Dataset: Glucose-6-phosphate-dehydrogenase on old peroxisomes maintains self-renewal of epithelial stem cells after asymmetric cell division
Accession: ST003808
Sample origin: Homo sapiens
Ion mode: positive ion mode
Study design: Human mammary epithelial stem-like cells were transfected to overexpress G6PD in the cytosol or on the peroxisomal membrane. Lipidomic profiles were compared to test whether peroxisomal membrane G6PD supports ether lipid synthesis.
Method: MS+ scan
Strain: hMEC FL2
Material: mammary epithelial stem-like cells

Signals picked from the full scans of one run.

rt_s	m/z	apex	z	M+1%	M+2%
12	430.400	1.9e3	-	-	-
14	413.100	8.5e2	-	-	-
18	404.200	7.3e2	-	-	-
39	433.200	2.7e4	-	-	-
43	477.200	1.7e4	-	-	-
43	569.200	1.6e4	-	-	-
43	652.400	1.2e4	-	-	-
57	433.100	4.8e3	-	-	-
81	457.200	1.1e4	1	42	-
83	452.200	5.9e4	-	-	-
90	403.200	1.7e3	-	-	-
122	432.100	1.7e3	-	-	-
122	406.100	1.0e3	-	-	-
122	427.100	9.6e2	-	-	-
167	530.400	1.8e5	-	-	-
175	509.400	6.4e3	-	-	-
179	553.400	1.9e3	-	-	-
218	403.100	1.2e3	-	-	-
222	529.400	8.9e4	-	-	-
222	420.200	5.3e3	-	-	-
236	430.200	1.8e3	-	-	-
242	530.400	8.8e3	-	-	-
242	403.100	1.9e3	-	-	-
262	529.400	2.2e4	-	-	-
277	427.200	1.4e3	-	-	-
295	554.100	3.9e3	-	-	-
301	408.200	1.6e4	-	-	-
313	402.200	2.0e3	-	-	-
323	445.400	1.3e4	-	-	-
352	450.200	1.7e3	-	-	-
364	529.400	4.3e3	-	-	-
380	628.200	6.1e3	-	-	-
386	429.200	5.1e3	-	-	-
388	414.200	5.2e3	-	-	-
388	476.400	2.9e3	-	-	-
403	403.100	1.3e3	-	-	-
452	420.200	2.8e3	-	-	-
454	423.400	1.5e3	-	-	-
456	702.100	3.9e3	-	-	-
458	548.400	4.5e3	-	-	-
470	553.400	4.7e3	-	-	-
494	553.400	4.4e3	-	-	-
506	548.400	4.3e3	-	-	-
543	548.400	2.6e3	-	-	-
555	426.200	3.7e3	-	-	-
557	484.400	3.7e3	-	-	-
586	704.400	3.4e4	1	56	-
698	553.400	2.9e4	-	-	-
773	680.400	1.8e5	1	31	-
773	663.400	3.1e4	-	-	-
940	815.700	1.0e4	-	-	-
952	680.400	4.3e3	-	-	-
984	813.700	9.8e3	-	-	-
993	647.400	2.7e4	-	-	-
1062	663.400	3.3e3	-	-	-
1064	681.400	3.6e3	-	-	-
1090	680.400	6.7e3	-	-	-
1092	907.200	6.1e3	-	-	-
1127	680.400	4.7e3	-	-	-
1129	430.400	1.6e3	-	-	-
1149	681.400	2.7e3	-	-	-
1172	980.200	4.4e3	-	-	-
1194	663.400	2.2e3	-	-	-
1208	647.400	2.2e3	-	-	-
1231	880.700	3.5e4	-	-	-
1231	663.400	2.5e3	-	-	-
1233	922.800	4.8e3	-	-	-
1239	681.400	3.2e3	-	-	-
1265	820.700	4.5e4	1	27	-
1265	663.400	2.5e3	-	-	-
1267	846.700	2.7e4	-	-	-
1267	681.400	3.6e3	-	-	-
1283	834.700	3.3e4	-	-	-
1286	829.800	3.1e6	-	-	-
1286	831.800	2.9e5	1	18	-
1286	828.700	1.1e5	-	-	-
1286	871.800	9.8e4	1	41	-
1286	823.700	3.1e4	-	-	-
1288	874.800	9.4e4	-	-	-
1304	876.700	2.9e5	-	-	-
1304	850.700	1.2e5	1	68	20
1304	830.700	4.7e4	-	-	-
1304	878.800	4.1e4	-	-	-
1304	825.700	1.3e4	-	-	-
1318	904.800	1.9e5	1	65	-
1318	852.800	6.3e4	-	-	-
1320	879.700	6.4e4	-	-	-
1320	931.800	4.9e4	-	-	-
1320	930.800	4.8e4	-	-	-
1330	906.800	5.9e4	-	-	-
1340	987.900	2.4e4	-	-	-
1340	934.900	9.8e3	-	-	-
1342	908.800	2.4e4	-	-	-
1353	988.900	3.6e4	-	-	-
1353	962.900	1.5e4	-	-	-
1361	990.900	1.8e4	1	69	-
1375	663.400	2.8e3	-	-	-
1375	647.400	2.2e3	-	-	-
1422	663.400	2.1e3	-	-	-
1473	764.400	2.7e3	-	-	-
1491	408.200	2.5e3	-	-	-
1497	553.400	3.2e3	-	-	-
1515	409.200	1.3e3	-	-	-
1519	681.400	2.7e3	-	-	-
1523	450.400	1.6e3	-	-	-
1530	680.400	7.0e3	-	-	-
1536	408.200	2.2e3	-	-	-
1560	548.400	1.6e3	-	-	-
1564	427.200	1.9e3	-	-	-
1566	663.400	2.4e3	-	-	-
1572	681.400	3.3e3	-	-	-
1589	404.100	1.9e3	-	-	-
1591	430.900	2.5e3	-	-	-
1595	498.900	1.4e3	-	-	-
1617	430.200	1.7e3	-	-	-
1631	402.100	6.1e2	-	-	-
1680	413.200	1.0e3	-	-	-
1711	450.200	1.2e3	-	-	-
1784	430.200	1.2e3	-	-	-
1818	413.100	1.2e3	-	-	-
1820	403.100	1.3e3	-	-	-
1833	413.200	1.2e3	-	-	-
1835	403.100	1.1e3	-	-	-
1855	413.200	8.0e2	-	-	-
1875	403.200	9.5e2	-	-	-
1898	403.100	1.0e3	-	-	-
1902	422.200	6.4e2	-	-	-
